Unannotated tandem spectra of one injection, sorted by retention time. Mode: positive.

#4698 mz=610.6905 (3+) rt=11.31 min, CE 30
mz|rel_int
133.086|1.00
237.076|0.90
177.112|0.56
193.050|0.47
221.139|0.29
149.023|0.21
281.102|0.20
199.125|0.18
238.079|0.12
243.152|0.11
146.094|0.11
131.070|0.11
155.099|0.11
325.128|0.08

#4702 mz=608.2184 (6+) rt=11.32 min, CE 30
mz|rel_int
303.171|1.00
304.174|0.89
265.165|0.87
327.202|0.50
283.175|0.48
305.150|0.43
251.665|0.43
602.544|0.40
306.154|0.40
605.380|0.39
605.712|0.38
602.712|0.36
273.678|0.36
591.361|0.34

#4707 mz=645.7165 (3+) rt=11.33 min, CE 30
mz|rel_int
237.076|1.00
193.050|0.61
133.086|0.45
177.112|0.23
149.023|0.22
841.524|0.12
281.102|0.12
221.139|0.11
645.717|0.11
238.079|0.09
842.026|0.08
640.041|0.07
640.376|0.06
199.125|0.06

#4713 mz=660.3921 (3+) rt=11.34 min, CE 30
mz|rel_int
237.076|1.00
193.050|0.73
149.023|0.24
177.112|0.23
238.079|0.13
281.102|0.12
864.038|0.11
660.396|0.10
221.138|0.10
655.052|0.09
863.537|0.09
194.053|0.07
199.125|0.07
325.128|0.06

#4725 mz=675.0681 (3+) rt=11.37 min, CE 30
mz|rel_int
237.076|1.00
193.050|0.53
177.112|0.23
149.024|0.21
281.102|0.15
238.079|0.12
675.068|0.12
886.051|0.12
221.139|0.12
885.552|0.10
669.727|0.09
669.394|0.07
325.129|0.07
199.125|0.06

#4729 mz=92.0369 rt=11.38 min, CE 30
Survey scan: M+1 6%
mz|rel_int
68.259|1.00
52.019|0.91
89.002|0.70
60.633|0.19

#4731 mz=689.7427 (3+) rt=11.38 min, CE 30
mz|rel_int
237.076|1.00
193.050|0.54
689.745|0.25
177.112|0.24
149.023|0.22
281.102|0.16
907.563|0.12
221.139|0.12
684.068|0.11
238.079|0.10
908.066|0.08
684.402|0.08
325.129|0.07
199.125|0.07

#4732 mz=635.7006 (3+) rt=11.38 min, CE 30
mz|rel_int
237.076|1.00
133.086|0.89
193.050|0.73
177.112|0.49
281.102|0.32
149.024|0.31
221.139|0.22
325.129|0.17
635.700|0.15
826.503|0.13
251.055|0.12
131.070|0.12
199.126|0.12
238.079|0.11

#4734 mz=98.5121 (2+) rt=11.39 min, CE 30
mz|rel_int
81.070|1.00
67.853|0.51
79.055|0.30
87.004|0.25
55.055|0.23
57.935|0.22
113.964|0.21
67.857|0.19
72.938|0.17
70.066|0.12
71.050|0.10
96.009|0.10
56.943|0.10
97.010|0.10

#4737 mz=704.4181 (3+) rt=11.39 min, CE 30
mz|rel_int
237.076|1.00
193.050|0.59
177.112|0.24
149.023|0.22
704.420|0.18
281.102|0.17
238.079|0.11
221.139|0.09
699.077|0.09
930.078|0.09
929.575|0.08
325.128|0.07
698.744|0.06
194.053|0.06

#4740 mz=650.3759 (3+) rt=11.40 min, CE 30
mz|rel_int
237.076|1.00
193.050|0.74
177.112|0.53
281.102|0.36
149.023|0.33
221.139|0.22
650.380|0.21
325.128|0.21
251.055|0.16
199.125|0.12
848.510|0.12
238.079|0.12
369.156|0.11
295.081|0.11

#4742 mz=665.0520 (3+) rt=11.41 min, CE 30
mz|rel_int
237.076|1.00
193.049|0.62
149.023|0.27
177.112|0.23
281.102|0.21
665.053|0.17
325.128|0.11
238.079|0.11
221.139|0.10
871.028|0.09
870.527|0.08
199.125|0.07
295.082|0.06
194.053|0.06

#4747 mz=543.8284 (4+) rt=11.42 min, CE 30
mz|rel_int
237.076|1.00
193.050|0.75
177.112|0.45
221.139|0.18
199.125|0.14
719.094|0.13
238.079|0.13
719.428|0.12
281.102|0.12
155.099|0.09
194.053|0.07
243.151|0.07
369.155|0.06
229.651|0.06

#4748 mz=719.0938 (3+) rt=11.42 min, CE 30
mz|rel_int
237.076|1.00
193.050|0.55
281.102|0.29
177.112|0.26
719.092|0.24
149.023|0.24
325.129|0.16
713.753|0.13
238.079|0.13
221.139|0.10
952.092|0.09
951.587|0.09
713.420|0.09
369.154|0.08

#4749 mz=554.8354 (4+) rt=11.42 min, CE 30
mz|rel_int
237.076|1.00
193.050|0.82
177.112|0.41
281.102|0.21
221.139|0.19
325.128|0.15
238.079|0.14
199.125|0.12
734.105|0.12
369.154|0.12
155.099|0.09
734.439|0.09
194.053|0.09
243.151|0.08

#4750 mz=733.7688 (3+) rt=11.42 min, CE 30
mz|rel_int
237.076|1.00
193.050|0.58
733.770|0.32
281.102|0.23
177.112|0.22
728.429|0.13
238.079|0.12
325.129|0.10
221.138|0.09
974.103|0.09
728.096|0.08
369.154|0.06
973.602|0.06
229.652|0.06

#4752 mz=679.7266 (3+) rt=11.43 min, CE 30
mz|rel_int
237.076|1.00
193.050|0.80
177.112|0.41
149.023|0.37
281.102|0.36
679.728|0.23
325.129|0.23
221.139|0.17
238.079|0.16
251.055|0.15
369.155|0.12
295.081|0.11
893.044|0.10
194.053|0.09

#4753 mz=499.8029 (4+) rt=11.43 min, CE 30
mz|rel_int
177.112|1.00
281.102|0.94
193.050|0.83
325.129|0.61
221.138|0.48
237.076|0.48
149.023|0.46
369.155|0.46
280.990|0.43
176.076|0.38
199.126|0.32
431.006|0.29
474.026|0.27
447.313|0.26

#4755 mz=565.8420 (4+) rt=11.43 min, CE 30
mz|rel_int
237.076|1.00
193.050|0.80
177.112|0.39
221.139|0.18
238.079|0.14
281.102|0.14
748.780|0.11
199.125|0.11
325.128|0.08
243.151|0.08
748.446|0.07
194.053|0.07
749.112|0.06
369.156|0.06

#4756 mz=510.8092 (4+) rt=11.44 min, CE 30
mz|rel_int
456.311|1.00
474.322|0.57
177.112|0.51
281.102|0.49
337.253|0.49
193.050|0.48
325.128|0.34
457.314|0.33
369.155|0.27
237.076|0.27
221.138|0.26
319.242|0.25
492.332|0.23
475.326|0.23

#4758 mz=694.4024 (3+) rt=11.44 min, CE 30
mz|rel_int
237.076|1.00
193.050|0.74
177.112|0.34
281.102|0.34
149.023|0.32
694.405|0.31
325.129|0.24
221.139|0.15
251.055|0.14
238.079|0.12
295.081|0.10
915.057|0.09
369.155|0.09
914.557|0.09

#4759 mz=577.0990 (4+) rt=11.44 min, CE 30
mz|rel_int
237.076|1.00
193.050|0.76
177.112|0.45
281.102|0.24
221.139|0.22
325.129|0.14
238.079|0.14
199.125|0.12
763.453|0.10
369.155|0.10
194.053|0.08
243.152|0.08
176.075|0.07
572.843|0.07

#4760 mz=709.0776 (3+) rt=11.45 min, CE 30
mz|rel_int
237.076|1.00
193.050|0.68
709.079|0.42
149.023|0.30
281.102|0.29
177.112|0.23
325.128|0.15
238.079|0.11
369.155|0.09
936.570|0.09
221.139|0.08
295.081|0.08
194.053|0.07
251.055|0.07

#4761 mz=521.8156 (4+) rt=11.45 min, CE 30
mz|rel_int
177.112|1.00
193.050|0.95
281.102|0.95
325.129|0.65
237.076|0.54
176.076|0.53
221.139|0.50
369.155|0.48
149.023|0.43
198.089|0.40
199.125|0.27
413.180|0.21
155.099|0.21
243.152|0.21

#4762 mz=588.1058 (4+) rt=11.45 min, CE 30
mz|rel_int
237.076|1.00
193.050|0.80
177.112|0.38
221.139|0.20
281.102|0.14
238.079|0.13
199.125|0.12
194.053|0.08
778.129|0.08
583.851|0.08
229.652|0.07
325.129|0.07
243.152|0.06
168.107|0.06

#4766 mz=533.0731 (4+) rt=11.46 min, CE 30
mz|rel_int
177.112|1.00
193.050|0.89
281.102|0.88
325.128|0.72
237.076|0.60
369.155|0.48
221.139|0.44
176.076|0.39
149.023|0.36
199.125|0.29
413.181|0.26
435.739|0.25
198.089|0.25
413.725|0.21

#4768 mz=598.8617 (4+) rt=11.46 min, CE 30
mz|rel_int
237.076|1.00
193.049|0.83
177.112|0.41
281.102|0.24
221.139|0.20
325.128|0.14
238.079|0.13
199.125|0.12
369.155|0.09
594.856|0.08
792.806|0.08
194.053|0.08
243.151|0.07
229.652|0.07

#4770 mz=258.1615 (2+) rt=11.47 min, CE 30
mz|rel_int
85.029|1.00
149.060|0.75
162.112|0.52
121.065|0.51
69.070|0.32
148.596|0.29
57.070|0.28
60.081|0.26
55.055|0.22
83.086|0.20
394.294|0.19
141.588|0.18
88.039|0.18
107.049|0.17

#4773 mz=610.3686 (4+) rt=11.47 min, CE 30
mz|rel_int
237.076|1.00
193.050|0.74
177.112|0.41
221.139|0.21
281.102|0.21
238.080|0.14
605.863|0.12
325.129|0.11
199.125|0.11
606.114|0.10
194.053|0.10
229.652|0.08
243.152|0.08
369.155|0.07

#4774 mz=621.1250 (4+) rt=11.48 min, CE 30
mz|rel_int
237.076|1.00
193.050|0.77
177.112|0.42
281.102|0.27
221.139|0.22
325.129|0.15
616.870|0.15
238.080|0.13
199.125|0.12
616.620|0.11
369.155|0.10
617.119|0.08
243.151|0.08
194.053|0.08

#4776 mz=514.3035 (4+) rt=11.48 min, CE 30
mz|rel_int
177.112|1.00
281.102|0.99
193.050|0.94
325.129|0.67
176.076|0.57
237.076|0.54
369.154|0.46
149.023|0.46
221.139|0.39
198.089|0.31
199.125|0.27
413.180|0.24
175.097|0.19
443.280|0.18

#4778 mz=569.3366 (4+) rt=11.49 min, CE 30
mz|rel_int
237.076|1.00
193.050|0.97
177.112|0.74
281.102|0.44
221.139|0.33
325.129|0.31
199.125|0.22
369.155|0.20
176.076|0.17
238.079|0.14
569.335|0.14
168.107|0.13
198.089|0.12
753.439|0.12

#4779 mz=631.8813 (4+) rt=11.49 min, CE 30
mz|rel_int
237.076|1.00
193.050|0.72
177.112|0.37
221.139|0.21
281.102|0.18
627.876|0.17
238.079|0.14
628.126|0.14
199.125|0.11
627.625|0.11
325.128|0.10
243.151|0.08
194.053|0.08
369.154|0.07

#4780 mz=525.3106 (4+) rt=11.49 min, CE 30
mz|rel_int
193.049|1.00
177.112|0.87
281.102|0.85
237.076|0.59
325.129|0.56
149.023|0.48
176.076|0.40
221.139|0.36
369.154|0.33
198.089|0.26
413.180|0.22
199.125|0.21
154.062|0.19
146.094|0.15

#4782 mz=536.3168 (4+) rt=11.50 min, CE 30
mz|rel_int
193.050|1.00
177.112|0.85
281.102|0.66
325.129|0.48
237.076|0.48
149.023|0.45
221.139|0.39
176.076|0.34
369.155|0.31
199.125|0.23
198.089|0.18
413.180|0.15
154.063|0.15
282.106|0.12

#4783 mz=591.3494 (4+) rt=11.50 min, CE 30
mz|rel_int
237.076|1.00
193.050|0.93
177.112|0.68
343.165|0.54
281.102|0.44
221.139|0.32
325.129|0.25
199.125|0.24
369.155|0.18
782.789|0.14
782.459|0.13
238.079|0.13
175.097|0.12
243.152|0.11

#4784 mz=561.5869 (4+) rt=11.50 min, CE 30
mz|rel_int
193.050|1.00
177.112|0.73
281.102|0.64
237.076|0.63
325.128|0.41
221.139|0.39
369.155|0.29
176.076|0.24
199.125|0.23
198.089|0.16
243.151|0.15
413.181|0.14
155.099|0.13
175.097|0.11

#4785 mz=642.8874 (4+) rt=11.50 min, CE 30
mz|rel_int
237.076|1.00
193.050|0.68
177.112|0.41
281.102|0.30
638.883|0.27
221.139|0.23
325.129|0.18
199.125|0.15
638.632|0.14
639.132|0.13
238.079|0.11
369.155|0.10
642.891|0.10
243.152|0.08

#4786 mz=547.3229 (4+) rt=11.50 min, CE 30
mz|rel_int
193.050|1.00
177.112|0.82
281.102|0.74
237.076|0.52
325.128|0.49
221.139|0.39
176.076|0.34
369.155|0.30
198.089|0.23
199.125|0.21
413.179|0.17
155.099|0.14
175.097|0.14
309.097|0.12

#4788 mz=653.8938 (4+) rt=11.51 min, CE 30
mz|rel_int
237.076|1.00
193.050|0.71
281.102|0.25
649.890|0.24
221.139|0.21
650.141|0.16
325.129|0.15
238.079|0.13
199.125|0.12
649.638|0.11
653.896|0.10
369.155|0.09
194.053|0.08
229.652|0.08

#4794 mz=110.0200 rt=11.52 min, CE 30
mz|rel_int
67.840|1.00
97.423|0.50
77.388|0.12
66.584|0.12
56.750|0.12
55.844|0.12
66.672|0.11
95.102|0.11

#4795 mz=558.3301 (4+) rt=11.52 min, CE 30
mz|rel_int
193.049|1.00
177.112|0.85
237.076|0.82
281.102|0.60
221.139|0.44
325.128|0.43
176.075|0.28
199.125|0.25
198.089|0.24
369.155|0.22
155.099|0.16
243.152|0.15
413.181|0.14
175.096|0.12

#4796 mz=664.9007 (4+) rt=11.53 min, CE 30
mz|rel_int
237.076|1.00
193.050|0.86
281.102|0.51
325.129|0.33
221.139|0.20
369.155|0.18
660.896|0.17
238.079|0.13
661.146|0.11
413.181|0.10
194.053|0.09
199.125|0.09
660.645|0.09
656.860|0.09

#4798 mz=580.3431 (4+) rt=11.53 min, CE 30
mz|rel_int
193.050|1.00
237.076|0.87
177.112|0.63
281.102|0.40
221.139|0.31
325.129|0.29
176.076|0.21
199.125|0.21
369.155|0.18
198.089|0.12
238.079|0.11
243.152|0.11
194.053|0.11
413.181|0.10

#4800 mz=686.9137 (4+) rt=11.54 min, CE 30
mz|rel_int
237.076|1.00
193.050|0.77
281.102|0.47
325.129|0.28
682.909|0.25
221.139|0.24
686.917|0.20
369.154|0.18
682.660|0.16
238.079|0.15
683.160|0.13
199.126|0.12
678.875|0.10
194.053|0.09

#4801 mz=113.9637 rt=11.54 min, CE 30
mz|rel_int
97.428|1.00
97.421|0.73
51.474|0.34
91.499|0.31

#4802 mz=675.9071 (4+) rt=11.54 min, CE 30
mz|rel_int
237.076|1.00
193.050|0.82
281.102|0.48
325.129|0.34
671.902|0.31
221.138|0.30
369.155|0.21
199.125|0.17
238.079|0.16
672.150|0.15
671.654|0.14
229.652|0.13
198.089|0.12
675.910|0.12

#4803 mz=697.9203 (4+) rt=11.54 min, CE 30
mz|rel_int
237.076|1.00
193.050|0.73
281.102|0.37
325.129|0.24
693.916|0.23
221.139|0.22
697.922|0.20
694.168|0.19
693.664|0.15
369.155|0.15
238.079|0.13
199.125|0.11
694.417|0.09
243.151|0.08

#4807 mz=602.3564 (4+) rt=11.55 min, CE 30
mz|rel_int
193.050|1.00
237.076|0.88
177.112|0.73
281.102|0.56
325.128|0.37
221.138|0.36
176.076|0.27
369.155|0.22
199.125|0.21
598.351|0.19
198.089|0.18
238.080|0.14
243.152|0.13
413.181|0.11

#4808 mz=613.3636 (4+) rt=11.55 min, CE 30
mz|rel_int
193.050|1.00
237.076|0.88
177.112|0.70
281.102|0.53
325.129|0.37
221.139|0.34
176.076|0.22
369.155|0.20
199.125|0.18
198.089|0.15
609.359|0.13
243.151|0.12
194.053|0.11
413.179|0.11

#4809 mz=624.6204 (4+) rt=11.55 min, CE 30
mz|rel_int
193.050|1.00
237.076|0.95
177.112|0.68
281.102|0.49
221.139|0.29
325.129|0.28
176.076|0.19
369.155|0.19
620.366|0.18
199.125|0.17
238.079|0.14
198.089|0.11
624.623|0.10
194.053|0.10

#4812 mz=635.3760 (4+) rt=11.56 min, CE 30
mz|rel_int
193.049|1.00
237.076|0.93
177.112|0.74
281.102|0.60
325.128|0.40
221.138|0.34
176.076|0.26
369.155|0.24
199.125|0.20
631.371|0.19
635.383|0.16
198.089|0.15
631.622|0.13
175.096|0.13

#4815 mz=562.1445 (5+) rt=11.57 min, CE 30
mz|rel_int
193.050|1.00
237.076|0.99
281.102|0.84
325.128|0.58
221.138|0.57
369.154|0.42
199.125|0.34
198.089|0.26
243.152|0.20
413.180|0.18
265.165|0.14
238.079|0.12
283.175|0.12
220.102|0.12

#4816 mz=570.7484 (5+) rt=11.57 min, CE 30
mz|rel_int
237.076|1.00
281.102|0.73
221.139|0.58
325.129|0.55
199.125|0.37
369.154|0.36
198.089|0.23
413.181|0.21
265.164|0.18
243.151|0.18
238.079|0.14
283.175|0.14
220.102|0.12
282.106|0.10

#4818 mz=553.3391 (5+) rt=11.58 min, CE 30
mz|rel_int
430.122|1.00
518.174|0.81
193.050|0.75
237.076|0.71
386.095|0.67
281.102|0.42
325.128|0.36
238.079|0.30
221.138|0.26
429.118|0.23
385.092|0.23
199.125|0.19
369.155|0.19
194.053|0.19

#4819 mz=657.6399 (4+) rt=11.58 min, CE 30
mz|rel_int
237.076|1.00
193.050|0.95
281.102|0.57
221.139|0.36
325.128|0.35
657.640|0.22
199.125|0.21
369.154|0.19
653.385|0.17
198.089|0.15
243.151|0.14
238.080|0.13
653.631|0.11
194.053|0.10

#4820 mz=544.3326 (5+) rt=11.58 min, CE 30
mz|rel_int
193.049|1.00
281.102|0.75
237.076|0.71
325.128|0.57
221.139|0.51
369.155|0.37
199.125|0.31
198.088|0.19
413.181|0.17
243.152|0.15
283.176|0.13
265.164|0.12
282.107|0.10
251.665|0.10

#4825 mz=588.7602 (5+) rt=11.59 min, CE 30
mz|rel_int
237.076|1.00
281.102|0.65
221.139|0.47
325.129|0.42
369.155|0.26
243.152|0.19
413.181|0.15
238.079|0.13
265.165|0.13
229.652|0.12
283.176|0.10
251.665|0.09
327.201|0.09
585.156|0.08

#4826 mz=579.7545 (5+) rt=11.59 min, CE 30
mz|rel_int
237.076|1.00
281.102|0.56
221.139|0.50
325.129|0.38
199.125|0.31
369.155|0.24
243.152|0.17
238.079|0.13
265.165|0.13
413.180|0.13
385.092|0.13
283.175|0.11
282.105|0.08
221.640|0.07

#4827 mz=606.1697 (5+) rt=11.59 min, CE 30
mz|rel_int
237.076|1.00
281.102|0.67
221.139|0.48
325.129|0.48
369.155|0.25
243.152|0.17
413.182|0.15
238.079|0.13
602.766|0.12
265.165|0.11
599.361|0.10
283.175|0.10
301.155|0.10
220.102|0.10

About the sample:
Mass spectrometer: Thermo Scientific Q Exactive Plus
Repository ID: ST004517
